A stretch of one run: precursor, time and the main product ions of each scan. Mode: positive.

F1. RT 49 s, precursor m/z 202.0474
202.049 100
178.983 2
165.124 10
150.967 5
106.903 9
106.058 2
87.042 7

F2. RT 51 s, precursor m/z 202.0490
202.045 100
195.959 9
183.038 11
143.104 13

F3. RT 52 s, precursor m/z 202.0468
202.047 100
185.088 10
183.126 9
183.058 8
137.031 13
132.105 8

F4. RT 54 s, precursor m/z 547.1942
511.260 5
479.243 4
365.142 5
338.114 26
338.092 11
338.056 9
338.017 5
337.110 100
337.089 87
337.015 4
309.178 4
303.076 5
235.092 4
234.084 7
233.080 17
233.054 14
231.097 4
220.963 7

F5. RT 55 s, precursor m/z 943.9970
943.990 100
810.704 10
790.925 4
789.992 8
724.905 6
634.105 9
283.128 11

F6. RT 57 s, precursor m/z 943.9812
903.876 46
853.056 62
847.853 36
795.427 35
770.054 49
769.934 49
743.043 27
715.184 40
622.825 21
550.938 46
544.729 58
498.040 26
457.150 56
453.922 54
337.104 100
337.073 56
326.921 65
322.935 47

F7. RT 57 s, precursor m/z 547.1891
538.490 5
527.245 4
492.241 3
455.959 4
339.102 7
339.073 4
339.037 4
338.116 14
337.106 100
337.017 5
329.212 3
293.997 3
291.024 5
275.220 3
234.086 7
233.074 19
230.924 3

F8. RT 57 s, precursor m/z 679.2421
367.139 4
366.137 18
366.099 7
365.135 100
356.049 3
355.085 3
338.103 13
338.002 4
337.105 48

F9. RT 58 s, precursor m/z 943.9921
943.991 100
897.056 7
835.874 8
789.827 5
773.002 13
677.987 6
571.090 8
569.079 8
545.945 9
515.051 12
498.505 6
482.309 19
454.899 9
433.953 8
365.099 10
360.907 9
340.204 6
337.116 10

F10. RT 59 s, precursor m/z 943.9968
943.987 100
940.948 7
926.151 3
916.844 8
649.042 5
626.929 7
613.144 8
598.951 5
566.978 7
416.910 6
393.132 9
363.286 6
266.868 7
233.063 10

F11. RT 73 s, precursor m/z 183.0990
183.102 100
178.981 12
177.982 18
159.967 47
159.947 17
159.913 12
155.068 8
141.959 21
97.976 14

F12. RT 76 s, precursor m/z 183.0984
183.095 100
167.142 7
165.129 10
165.094 14
165.022 7
159.971 16
151.064 8
141.092 7
121.100 7
106.939 4

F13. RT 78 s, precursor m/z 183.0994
183.099 100
177.979 1
164.970 2
161.979 4
159.966 11
159.947 4
156.143 4
141.957 4
125.066 5
97.957 6

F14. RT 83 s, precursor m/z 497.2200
339.111 6
338.103 21
338.023 4
337.102 100
337.049 12
336.965 8
301.036 4
255.062 4
235.067 4
183.079 4
149.034 4

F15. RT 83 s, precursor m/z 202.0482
202.048 100
169.899 4
121.031 8
87.035 18

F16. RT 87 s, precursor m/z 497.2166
452.944 5
369.175 15
365.093 5
339.132 8
339.097 12
338.087 37
337.105 100
321.194 5
289.168 7
219.053 11
183.094 10

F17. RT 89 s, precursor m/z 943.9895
943.994 100
941.496 5
876.796 6
837.616 3
834.069 3
789.857 4
663.299 5
565.963 5
408.987 7
337.111 6

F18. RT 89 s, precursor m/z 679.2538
367.135 4
366.143 21
366.108 7
365.136 100
338.108 10
337.106 55
337.028 3

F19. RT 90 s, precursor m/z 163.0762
163.079 100
105.032 31

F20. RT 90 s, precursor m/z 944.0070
943.994 100
941.517 8
941.455 10
923.539 3
923.292 5
905.145 3
859.014 7
764.428 10
688.739 9
646.789 4
583.237 7
581.157 3
420.828 6

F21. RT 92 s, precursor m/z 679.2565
367.126 3
366.140 28
365.136 100
365.082 10
364.992 4
339.114 3
338.114 13
337.108 55

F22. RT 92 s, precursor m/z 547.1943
365.134 6
355.120 4
339.008 5
338.108 26
338.072 5
337.104 100
321.203 3
253.008 5
233.083 14
233.051 7
232.954 3

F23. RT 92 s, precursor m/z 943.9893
943.992 100
916.012 4
903.626 5
840.869 7
822.536 5
678.933 9
667.214 5
659.042 14
658.972 9
634.598 3
558.716 11
364.828 13
357.216 10
339.351 6
320.874 10
232.922 10
209.081 15
189.030 11

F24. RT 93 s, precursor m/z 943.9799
902.028 35
776.676 36
770.978 42
769.547 30
694.191 49
661.251 62
657.916 25
637.290 67
625.386 44
579.058 52
570.785 56
569.027 28
545.961 100
325.019 43

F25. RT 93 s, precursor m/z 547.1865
365.135 5
339.101 7
338.109 20
338.073 12
337.103 100
337.056 12
336.913 4
306.871 4
235.088 6
233.071 13

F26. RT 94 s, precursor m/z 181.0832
181.087 100
175.007 7
138.982 5
97.972 11

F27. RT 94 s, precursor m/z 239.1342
215.107 46
195.097 99
180.141 16
177.104 43
163.078 100
141.141 93
96.091 91

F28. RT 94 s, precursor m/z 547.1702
545.043 5
503.191 3
346.908 3
339.101 4
338.103 19
337.158 3
337.107 100
337.004 4
336.950 6
293.184 5
275.036 5
245.919 5
233.080 21
214.988 5
203.073 5
169.990 5

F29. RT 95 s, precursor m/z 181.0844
159.966 100
159.944 47
157.959 54
140.935 60
121.030 74
111.980 22
95.089 68

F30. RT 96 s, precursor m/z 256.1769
251.773 7
250.827 22
247.053 24
240.168 23
240.142 32
239.142 100
237.222 16
215.111 23
195.078 25
187.173 17
164.078 14
163.133 16
159.136 17
145.109 16
105.026 33

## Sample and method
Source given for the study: environmental samples
Instrument: maXis
Material: soil swab near human cadaver
Method: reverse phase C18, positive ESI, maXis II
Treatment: cadaver decomposition
Setting: temperate forest facility
Study: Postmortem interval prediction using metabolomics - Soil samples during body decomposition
